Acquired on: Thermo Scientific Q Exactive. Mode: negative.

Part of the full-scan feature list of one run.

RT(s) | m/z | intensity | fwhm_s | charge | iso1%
473 | 785.002 | 3.0e5 | 42 | - | -
473 | 550.661 | 2.6e5 | 4 | - | -
473 | 783.670 | 2.4e5 | 39 | - | -
473 | 659.331 | 2.3e5 | 23 | - | -
473 | 596.495 | 2.2e5 | 44 | - | -
473 | 837.505 | 2.2e5 | 5 | - | -
473 | 802.669 | 2.1e5 | 10 | - | -
473 | 433.492 | 2.1e5 | 24 | - | -
473 | 730.667 | 2.0e5 | 23 | - | -
473 | 519.320 | 1.6e5 | 31 | - | -
473 | 196.973 | 1.4e5 | 43 | - | -
473 | 589.991 | 1.3e5 | 7 | - | -
474 | 463.987 | 9.2e5 | 46 | - | -
474 | 515.326 | 3.8e5 | 30 | - | -
474 | 492.486 | 3.6e5 | 42 | - | -
474 | 838.670 | 3.1e5 | 42 | - | -
474 | 640.997 | 2.4e5 | 10 | - | -
474 | 697.994 | 2.3e5 | 33 | - | -
474 | 642.329 | 2.3e5 | 18 | - | -
474 | 408.654 | 2.1e5 | 4 | - | -
474 | 70.927 | 1.4e5 | 8 | - | -
474 | 142.919 | 1.4e5 | 5 | - | -
474 | 356.482 | 1.2e5 | 18 | - | -
474 | 461.990 | 8.4e5 | 45 | - | -
474 | 489.490 | 7.1e5 | 46 | - | -
474 | 491.487 | 5.5e5 | 46 | - | -
474 | 466.983 | 3.9e5 | 46 | - | -
474 | 496.327 | 2.6e5 | 38 | - | -
474 | 731.998 | 2.5e5 | 16 | - | -
474 | 333.477 | 1.9e5 | 45 | - | -
474 | 675.667 | 1.6e5 | 31 | - | -
474 | 871.343 | 1.5e5 | 8 | - | -
474 | 587.994 | 1.8e5 | 19 | - | -
474 | 143.028 | 1.4e5 | 11 | - | -
474 | 72.963 | 1.2e5 | 21 | - | -
475 | 568.995 | 1.8e5 | 18 | - | -
475 | 554.656 | 1.7e5 | 10 | - | -
475 | 872.008 | 1.6e5 | 27 | - | -
475 | 623.995 | 2.9e5 | 8 | - | -
475 | 145.050 | 2.4e5 | 39 | - | -
475 | 639.666 | 1.6e5 | 17 | - | -
476 | 116.004 | 2.9e5 | 37 | - | -
476 | 171.004 | 1.8e5 | 34 | - | -
477 | 93.034 | 1.3e5 | 17 | - | -
477 | 137.024 | 1.2e5 | 16 | - | -
478 | 231.992 | 3.7e5 | 8 | - | -
478 | 256.039 | 2.8e5 | 6 | - | -
478 | 224.007 | 2.1e5 | 29 | - | -
478 | 152.002 | 2.8e5 | 7 | - | -
478 | 222.010 | 1.6e5 | 23 | - | -
478 | 198.954 | 2.4e5 | 7 | - | -
478 | 106.041 | 1.4e5 | 3 | - | -
479 | 216.981 | 6.7e5 | 8 | 1 | 8
479 | 118.001 | 2.2e5 | 26 | - | -
479 | 258.921 | 1.8e5 | 6 | - | -
479 | 115.003 | 2.8e5 | 41 | - | -
479 | 330.919 | 2.5e5 | 5 | 1 | 25
479 | 74.024 | 2.5e5 | 3 | - | -
479 | 118.051 | 1.5e5 | 57 | - | -
480 | 312.908 | 1.5e5 | 6 | 1 | 22
480 | 130.889 | 1.3e5 | 11 | - | -
480 | 140.986 | 4.3e5 | 3 | - | -
480 | 128.892 | 1.2e5 | 10 | - | -
480 | 208.934 | 6.8e5 | 6 | - | -
481 | 100.022 | 5.0e5 | 10 | - | -
481 | 210.931 | 2.6e5 | 6 | - | -
481 | 96.922 | 2.0e5 | 61 | - | -
481 | 73.029 | 9.0e5 | 66 | - | -
481 | 144.012 | 4.7e5 | 10 | - | -
481 | 168.066 | 3.1e5 | 19 | - | -
481 | 261.088 | 1.4e5 | 7 | - | -
482 | 115.040 | 5.5e5 | 52 | - | -
482 | 140.986 | 4.6e5 | 7 | - | -
482 | 94.965 | 2.5e5 | 9 | - | -
482 | 118.041 | 1.5e5 | 37 | - | -
482 | 157.087 | 1.4e5 | 236 | - | -
482 | 96.969 | 2.1e5 | 21 | - | -
483 | 130.957 | 2.1e5 | 67 | - | -
483 | 191.082 | 4.5e5 | 9 | 1 | 12
483 | 74.024 | 2.8e5 | 7 | - | -
483 | 283.264 | 8.4e5 | 80 | - | -
483 | 235.072 | 6.9e5 | 7 | 1 | 13
483 | 411.107 | 5.3e5 | 11 | 1 | 18
483 | 99.008 | 1.4e5 | 2 | - | -
484 | 132.012 | 4.7e5 | 14 | - | -
484 | 129.055 | 3.2e5 | 74 | - | -
484 | 141.980 | 2.1e5 | 7 | - | -
484 | 114.031 | 2.6e5 | 14 | - | -
484 | 195.010 | 1.9e5 | 13 | - | -
484 | 293.078 | 1.3e5 | 7 | - | -
485 | 193.013 | 5.8e5 | 12 | - | -
485 | 85.029 | 2.4e5 | 53 | - | -
485 | 272.034 | 1.5e5 | 12 | - | -
485 | 278.975 | 1.3e5 | 11 | - | -
485 | 128.999 | 3.8e5 | 25 | - | -
485 | 130.996 | 2.4e5 | 22 | - | -
485 | 297.031 | 2.1e5 | 16 | - | -
485 | 319.139 | 1.2e5 | 10 | - | -
485 | 276.977 | 3.2e5 | 9 | - | -
485 | 227.067 | 2.7e5 | 16 | - | -
